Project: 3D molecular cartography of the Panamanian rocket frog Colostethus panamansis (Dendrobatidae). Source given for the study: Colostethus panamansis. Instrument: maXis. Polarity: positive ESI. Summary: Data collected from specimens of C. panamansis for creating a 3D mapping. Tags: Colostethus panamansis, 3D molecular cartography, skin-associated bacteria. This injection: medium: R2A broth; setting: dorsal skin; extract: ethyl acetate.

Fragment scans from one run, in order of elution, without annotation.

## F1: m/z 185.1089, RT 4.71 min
[[98.047,66] [99.065,69] [103.063,68] [111.104,115] [112.088,68] [114.065,189] [124.085,73] [140.079,108] [141.078,61] [142.095,94] [150.063,56] [153.074,53] [157.115,228] [165.111,59] [166.103,50] [169.048,44] [169.089,64] [185.109,1000]]

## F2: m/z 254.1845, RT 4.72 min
[[97.084,28] [98.070,70] [122.108,45] [125.082,134] [126.086,24] [166.150,23] [167.134,387] [168.139,57] [194.147,299] [195.129,1000] [196.133,144] [220.129,38] [237.156,25] [254.185,151]]

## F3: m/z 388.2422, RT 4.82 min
[[125.083,140] [127.052,24] [136.075,63] [153.082,36] [179.133,1000] [180.135,78] [181.148,83] [183.047,48] [191.135,62] [207.131,703] [208.134,47] [209.147,709] [210.152,74] [226.175,88] [238.177,365] [239.179,68] [245.101,23] [268.197,26] [304.192,935] [304.245,26] [305.198,109] [316.196,71] [334.204,113] [352.221,83] [353.222,22] [370.229,115] [371.234,25] [388.239,133]]

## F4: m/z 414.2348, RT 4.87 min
[[120.976,711] [127.095,120] [141.116,151] [143.092,178] [143.125,56] [149.074,204] [153.117,60] [155.095,360] [156.091,67] [169.113,271] [171.093,314] [181.110,61] [185.112,66] [189.106,66] [199.148,59] [209.116,59] [225.083,57] [227.141,77] [232.995,127] [238.952,61] [240.119,55] [243.126,56] [244.152,1000] [245.132,154] [245.154,150] [246.147,58] [254.972,282] [256.960,144] [269.151,63] [300.909,107] [301.177,279] [311.203,107] [318.921,104] [336.935,79] [339.198,107] [414.239,191]]

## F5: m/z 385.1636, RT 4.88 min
[[98.987,37] [109.072,54] [110.081,78] [125.080,93] [127.049,29] [128.080,31] [134.040,94] [136.074,269] [138.136,29] [155.095,28] [156.091,43] [165.132,37] [176.125,27] [177.117,27] [179.133,920] [181.155,60] [185.114,44] [190.977,36] [191.131,33] [203.074,29] [205.118,28] [207.131,514] [209.146,771] [212.130,36] [226.173,93] [232.082,32] [238.176,268] [292.197,31] [304.192,1000] [305.196,33] [316.177,26] [316.201,48] [319.205,30] [334.205,213] [352.220,125] [370.231,65]]

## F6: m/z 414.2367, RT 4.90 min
[[101.080,80] [120.978,771] [127.099,370] [138.986,67] [141.117,476] [143.095,480] [147.088,79] [155.098,609] [156.101,83] [169.113,203] [170.112,61] [171.092,466] [178.952,61] [189.101,134] [190.981,92] [192.125,91] [198.138,65] [214.981,101] [218.963,75] [226.139,405] [227.144,64] [244.151,1000] [245.156,204] [246.148,79] [254.967,60] [254.989,67] [256.966,79] [268.152,213] [286.160,94] [301.181,281] [311.201,208] [318.925,100] [336.934,73] [339.196,219] [358.886,62] [414.236,363]]

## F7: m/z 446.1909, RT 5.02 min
[[102.064,107] [109.039,80] [120.076,117] [123.077,87] [152.068,1000] [153.073,101] [164.073,151] [166.065,93] [176.075,335] [185.108,86] [189.105,144] [190.978,89] [194.087,380] [195.087,110] [201.145,80] [209.120,80] [218.089,182] [232.099,86] [235.113,90] [242.102,202] [245.135,127] [248.100,96] [249.900,90] [267.915,283] [268.916,114] [270.950,171] [278.110,336] [285.921,325] [290.134,79] [296.127,316] [297.117,84] [312.861,111] [314.138,493] [315.138,105] [320.205,74] [328.124,73]]

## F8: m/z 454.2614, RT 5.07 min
[[96.053,59] [108.057,127] [110.067,118] [132.117,61] [136.086,133] [139.107,70] [143.095,67] [158.080,59] [162.069,74] [166.063,60] [169.105,69] [171.090,131] [174.114,63] [189.106,225] [197.122,63] [198.100,57] [201.147,82] [217.160,57] [225.143,80] [228.136,64] [245.151,1000] [246.149,156] [252.939,65] [273.148,474] [274.153,77] [275.170,211] [286.165,231] [292.189,126] [304.197,86] [339.866,57] [370.210,858] [371.217,101] [382.206,190] [400.225,96] [418.230,144] [436.244,85]]

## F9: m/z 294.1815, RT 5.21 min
[[95.067,43] [98.102,240] [99.054,48] [114.103,41] [116.117,149] [117.087,41] [124.083,41] [124.119,45] [126.069,39] [128.082,48] [142.060,44] [143.075,70] [144.114,68] [145.061,76] [145.115,43] [146.096,43] [161.083,102] [162.084,51] [164.086,51] [168.120,44] [170.132,91] [173.137,39] [174.089,54] [182.132,41] [192.094,65] [198.077,43] [210.130,70] [212.040,45] [212.148,191] [213.150,93] [220.097,62] [230.159,1000] [231.162,232] [258.153,395] [266.927,41] [276.168,244]]

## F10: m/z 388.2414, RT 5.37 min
[[110.079,45] [111.052,58] [125.082,123] [129.113,75] [143.098,52] [145.078,52] [146.106,43] [152.074,51] [154.088,44] [157.073,51] [167.094,49] [179.132,958] [180.134,98] [181.149,43] [187.127,153] [192.029,59] [195.083,71] [207.131,603] [209.076,50] [209.146,627] [226.173,93] [227.176,67] [235.138,65] [236.163,56] [257.013,49] [292.194,46] [300.091,47] [304.193,1000] [305.194,162] [307.205,57] [316.196,67] [319.156,47] [334.209,48] [343.237,53] [352.225,152] [370.229,55]]

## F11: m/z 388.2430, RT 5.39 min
[[97.036,55] [125.083,115] [127.097,114] [141.110,62] [146.111,63] [154.085,132] [165.118,80] [169.107,65] [170.134,64] [175.083,63] [179.133,845] [180.134,197] [181.149,102] [187.127,78] [203.071,96] [205.118,75] [207.102,78] [207.130,544] [209.111,59] [209.145,810] [210.144,110] [215.118,63] [224.074,63] [225.184,57] [227.080,63] [238.171,60] [239.178,58] [270.157,57] [284.108,59] [288.153,62] [304.194,1000] [305.196,171] [334.203,166] [335.207,116] [350.012,60] [352.222,117]]

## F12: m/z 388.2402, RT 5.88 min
[[97.040,126] [125.080,116] [136.055,81] [136.093,91] [155.090,140] [162.106,84] [179.135,625] [181.149,520] [183.130,85] [190.079,82] [190.105,84] [196.133,80] [199.121,114] [207.131,554] [209.149,1000] [211.162,499] [225.154,113] [226.176,120] [233.036,81] [237.141,83] [238.180,365] [239.181,89] [265.171,77] [270.198,102] [286.166,91] [290.226,90] [300.150,79] [304.194,879] [305.197,109] [306.208,468] [316.189,126] [334.203,150] [335.200,85] [336.222,120] [352.228,88] [354.239,172]]

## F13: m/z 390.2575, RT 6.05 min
[[110.067,34] [125.084,57] [127.101,28] [130.096,31] [141.111,34] [143.128,39] [154.085,33] [179.134,160] [180.131,46] [181.150,570] [182.156,49] [183.165,49] [189.103,35] [192.122,29] [207.130,181] [209.147,1000] [210.148,134] [211.164,248] [212.164,58] [238.176,591] [239.175,88] [240.189,76] [259.164,26] [304.192,302] [305.195,53] [306.208,545] [307.211,76] [309.680,27] [318.208,89] [334.202,27] [336.219,72] [352.226,32] [354.237,97] [372.254,35] [388.247,82] [390.259,46]]

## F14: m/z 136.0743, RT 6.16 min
[[109.062,57] [117.068,59] [119.010,65] [119.045,1000] [120.048,378] [128.091,55]]

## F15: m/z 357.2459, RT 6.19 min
[[107.078,52] [130.063,375] [140.098,45] [141.119,48] [142.111,44] [147.088,435] [147.127,64] [150.108,45] [172.132,61] [175.102,57] [175.140,87] [177.128,41] [181.100,51] [183.132,181] [183.166,1000] [184.172,215] [187.129,69] [194.022,47] [197.149,68] [208.065,49] [211.162,102] [214.174,52] [220.142,55] [224.133,54] [242.080,41] [243.120,46] [243.153,44] [247.192,55] [251.141,46] [258.092,51] [260.185,329] [280.973,54] [285.100,66] [301.205,49] [302.704,54] [345.196,47]]

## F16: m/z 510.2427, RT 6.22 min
[[110.079,54] [113.117,52] [136.074,1000] [144.084,48] [145.089,60] [155.105,50] [192.128,79] [194.140,50] [209.139,55] [225.143,62] [237.156,58] [240.115,48] [246.134,57] [256.113,54] [267.131,45] [267.155,44] [268.127,615] [269.128,142] [270.135,80] [272.122,45] [292.198,67] [296.160,43] [306.205,62] [322.101,46] [329.117,43] [340.082,47] [366.074,47] [380.056,53] [415.134,54] [425.247,46] [429.737,48] [438.731,55] [449.249,47] [455.312,62] [456.745,64] [475.228,43]]

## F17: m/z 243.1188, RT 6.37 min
[[111.067,55] [113.081,80] [114.063,66] [116.084,90] [124.051,54] [132.077,81] [136.100,74] [141.080,200] [141.108,56] [141.830,52] [142.077,59] [143.130,76] [144.086,64] [158.107,73] [169.111,167] [178.942,54] [180.081,65] [181.081,52] [197.108,1000] [198.112,169] [200.188,59] [212.119,54] [225.109,298] [226.107,133] [243.116,85]]

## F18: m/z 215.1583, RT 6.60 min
[[116.081,124] [124.068,38] [127.098,119] [140.115,39] [155.097,1000] [156.098,183] [158.114,50] [179.094,47] [195.077,44]]

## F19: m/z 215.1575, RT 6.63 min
[[98.072,130] [100.077,52] [103.063,52] [108.918,47] [116.078,209] [117.085,94] [127.092,59] [138.998,73] [145.097,62] [150.843,48] [151.075,66] [155.095,1000] [156.100,187] [157.104,105] [215.154,56]]

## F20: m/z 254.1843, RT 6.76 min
[[98.065,33] [101.084,36] [125.081,65] [139.097,42] [142.061,30] [151.102,32] [154.077,34] [155.099,106] [167.135,167] [170.112,50] [194.143,32] [195.130,1000] [196.131,191] [238.153,47]]

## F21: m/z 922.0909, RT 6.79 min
[[155.094,102] [197.116,62] [207.081,79] [321.101,59] [405.129,64] [467.035,55] [513.897,55] [515.100,74] [516.061,60] [547.248,57] [565.169,93] [668.250,60] [699.159,56] [768.773,75] [790.057,76] [850.098,75] [880.484,56] [922.094,1000]]

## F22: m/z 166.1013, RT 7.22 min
[[103.063,960] [104.067,41] [108.055,46] [119.087,63] [120.091,1000] [121.093,196] [123.064,52] [133.017,59]]

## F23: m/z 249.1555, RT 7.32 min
[[102.933,39] [111.067,38] [119.041,64] [123.086,48] [124.097,40] [125.060,40] [136.074,1000] [139.109,37] [148.101,54] [165.085,51] [172.101,36] [173.102,43] [175.133,37] [176.097,36] [178.120,53] [180.133,46] [189.132,70] [195.124,55] [219.145,201] [220.148,67] [221.143,38]]

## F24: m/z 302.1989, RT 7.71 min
[[99.067,60] [110.076,100] [113.082,68] [114.063,96] [133.962,58] [142.113,46] [150.094,81] [153.112,45] [155.126,50] [160.113,42] [171.142,74] [185.103,55] [189.075,50] [189.103,1000] [190.104,177] [190.973,42] [195.073,43] [199.159,78] [201.962,81] [218.130,43] [223.122,45] [225.141,45] [227.136,58] [228.136,44] [238.097,46] [255.130,62] [264.055,47] [269.002,79] [282.129,56] [283.918,114] [286.155,43]]

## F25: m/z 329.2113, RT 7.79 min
[[110.078,88] [112.097,67] [121.063,41] [127.097,1000] [129.114,39] [133.081,54] [140.117,41] [144.058,83] [144.129,47] [149.092,63] [155.095,395] [155.144,51] [156.098,71] [158.092,39] [169.149,83] [171.054,44] [173.107,65] [177.090,57] [180.047,48] [180.133,51] [184.030,41] [189.106,59] [190.970,86] [193.133,50] [197.151,71] [197.973,47] [224.124,53] [226.174,55] [231.112,94] [238.142,50] [242.153,42] [255.176,51] [272.183,50] [301.183,44] [303.145,45] [326.170,56]]

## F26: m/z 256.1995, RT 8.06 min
[[98.068,53] [99.074,30] [99.102,33] [105.056,27] [111.076,42] [124.121,40] [127.098,59] [151.134,24] [152.119,154] [168.161,21] [169.148,519] [170.148,67] [195.128,24] [197.145,1000] [198.150,80] [211.174,22] [239.170,42] [256.199,129]]

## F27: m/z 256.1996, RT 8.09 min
[[98.069,181] [124.121,77] [127.099,47] [140.096,49] [152.120,145] [169.147,568] [170.152,80] [185.118,27] [195.132,40] [197.146,1000] [198.152,143] [239.168,45] [256.200,157]]

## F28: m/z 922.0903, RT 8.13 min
[[147.084,60] [178.087,44] [180.098,63] [189.105,46] [206.118,66] [247.153,53] [286.161,44] [299.118,51] [390.261,61] [423.174,43] [434.193,65] [434.238,50] [439.275,51] [459.903,46] [475.066,45] [490.272,49] [494.237,47] [590.929,45] [645.144,47] [646.279,44] [647.021,73] [662.718,46] [684.128,47] [697.058,116] [721.404,55] [737.248,46] [742.415,52] [778.747,74] [824.097,50] [866.008,47] [922.095,1000]]

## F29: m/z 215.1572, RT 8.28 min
[[97.050,54] [97.084,35] [102.066,40] [103.062,44] [114.067,40] [116.082,61] [120.095,33] [121.075,88] [125.082,1000] [126.085,110] [127.098,40] [130.075,73] [132.069,45] [133.087,89] [139.097,51] [139.133,58] [147.126,40] [149.049,42] [149.122,76] [152.098,46] [153.079,75] [157.087,45] [158.096,70] [169.148,104] [170.088,38] [173.089,44] [173.123,307] [174.120,45] [178.069,36] [178.099,40] [183.124,33] [188.151,48] [195.096,153] [196.101,75] [198.118,58] [208.975,35]]

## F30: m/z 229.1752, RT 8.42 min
[[95.071,29] [96.088,24] [98.069,30] [109.083,27] [110.079,27] [116.080,385] [117.084,63] [118.086,23] [124.118,23] [125.081,120] [136.095,22] [137.118,356] [138.128,38] [149.084,35] [153.118,46] [164.087,20] [181.113,1000] [181.151,29] [182.117,231] [183.129,441] [183.162,41] [184.135,46] [185.086,39] [185.126,24] [209.110,163] [210.115,34] [211.114,22] [212.126,21] [213.118,23] [229.177,118]]

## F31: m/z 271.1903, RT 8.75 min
[[112.085,1000] [113.088,101] [118.059,66] [122.102,25] [128.117,191] [129.125,33] [163.074,24] [166.141,30] [174.127,158] [174.183,21] [175.130,44] [178.115,24] [179.166,25] [183.112,24] [197.180,22] [211.140,30] [225.181,101] [226.179,22] [269.162,21] [271.190,102]]

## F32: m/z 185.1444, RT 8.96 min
[[96.079,154] [97.070,107] [100.069,56] [100.120,60] [112.122,716] [113.045,339] [114.052,63] [114.100,1000] [115.069,54] [124.082,62] [128.067,68] [137.083,53] [140.117,718] [158.073,74] [167.067,58] [169.049,56] [183.109,92]]

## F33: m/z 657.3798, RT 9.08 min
[[136.075,32] [147.087,16] [180.090,21] [183.165,33] [187.121,15] [189.104,16] [197.145,14] [201.141,39] [211.159,45] [229.179,16] [235.125,18] [244.152,28] [247.131,12] [263.160,14] [279.155,14] [314.175,16] [316.193,15] [318.205,12] [336.188,31] [344.233,12] [348.098,66] [349.102,16] [380.202,13] [427.288,34] [428.302,12] [441.252,13] [459.265,34] [556.321,189] [557.328,35] [558.338,14] [595.373,98] [596.372,20] [613.343,35] [639.365,52] [640.386,13] [657.379,1000]]

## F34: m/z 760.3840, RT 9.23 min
[[120.085,85] [136.074,94] [167.093,78] [203.122,1000] [204.107,82] [211.156,115] [213.108,956] [214.112,152] [215.159,238] [226.138,78] [229.137,105] [229.179,191] [230.132,129] [231.109,82] [238.145,99] [244.148,148] [245.140,78] [247.136,85] [256.153,81] [284.153,401] [285.158,131] [328.137,86] [346.133,86] [348.105,323] [373.195,96] [383.198,85] [427.269,96] [468.255,98] [486.265,203] [487.234,562] [488.229,154] [558.265,172] [559.286,113] [680.388,97] [757.464,199] [758.462,141]]

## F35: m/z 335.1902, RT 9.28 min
[[112.085,113] [120.090,129] [124.090,51] [125.162,42] [130.060,57] [142.098,1000] [143.103,143] [144.116,86] [146.076,53] [147.090,61] [150.076,50] [152.085,288] [153.088,42] [156.097,76] [157.089,73] [158.067,43] [162.105,118] [173.088,69] [174.074,50] [175.105,115] [178.100,58] [180.122,68] [192.120,420] [193.119,61] [197.147,64] [208.116,200] [208.146,58] [220.113,94] [233.141,47] [238.129,300] [289.177,45] [305.175,45] [305.213,50] [317.179,165] [318.178,44] [335.192,192]]

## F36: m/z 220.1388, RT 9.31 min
[[95.016,28] [98.043,28] [113.918,23] [115.064,20] [124.069,67] [125.057,61] [125.074,54] [125.117,45] [131.089,22] [132.054,24] [135.039,53] [136.073,118] [145.076,25] [147.068,35] [152.000,25] [152.032,20] [152.071,1000] [153.075,38] [164.071,498] [173.124,23] [176.083,20] [188.071,20] [193.128,23] [198.149,26]]

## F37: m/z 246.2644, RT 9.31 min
[[102.098,86] [106.089,85] [112.031,46] [114.039,41] [120.089,80] [127.050,38] [130.061,51] [132.113,64] [140.156,44] [146.038,56] [148.104,60] [151.072,39] [152.093,95] [153.066,37] [154.069,35] [154.088,39] [155.087,44] [157.064,35] [158.072,47] [163.060,59] [172.121,36] [175.061,37] [177.112,51] [181.112,44] [183.029,38] [184.226,59] [194.935,46] [197.116,37] [202.240,38] [203.106,44] [204.133,41] [208.096,57] [217.151,60] [228.254,113] [229.253,59] [246.266,1000]]

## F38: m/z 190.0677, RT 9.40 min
[[105.057,81] [116.059,278] [117.065,79] [121.047,61] [128.059,71] [130.077,123] [132.054,62] [133.029,81] [133.050,69] [144.055,324] [145.079,51] [150.092,48] [151.040,79] [154.955,48] [162.072,62] [163.074,52] [165.039,100] [167.075,84] [169.050,225] [170.051,62] [171.039,62] [172.053,817] [172.122,77] [173.059,106] [174.058,58] [190.065,1000]]

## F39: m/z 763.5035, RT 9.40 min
[[120.093,51] [130.059,45] [147.089,61] [169.149,221] [170.152,41] [189.103,28] [217.109,25] [227.124,66] [229.178,25] [235.129,24] [244.151,1000] [245.122,25] [245.157,121] [263.128,44] [282.245,44] [288.107,39] [324.218,52] [343.227,29] [349.106,24] [360.210,30] [389.180,24] [393.280,32] [418.178,27] [421.292,65] [435.185,62] [440.287,48] [441.296,33] [492.362,132] [493.360,36] [520.356,49] [521.355,27] [536.261,24] [556.289,24] [582.283,32] [611.319,25] [760.470,28]]

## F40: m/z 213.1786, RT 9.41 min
[[95.097,34] [97.078,37] [98.067,41] [100.083,44] [103.062,27] [113.043,85] [114.050,44] [114.100,162] [114.131,51] [115.062,42] [115.105,118] [117.068,27] [125.091,49] [126.099,31] [140.061,37] [140.156,1000] [141.157,137] [150.135,31] [151.139,37] [154.094,26] [156.045,27] [156.101,48] [158.042,35] [166.069,26] [167.078,32] [168.078,35] [168.119,45] [168.152,310] [169.149,35] [170.117,53] [183.148,26] [185.182,365] [186.188,59] [187.136,40] [211.156,31] [213.178,303]]
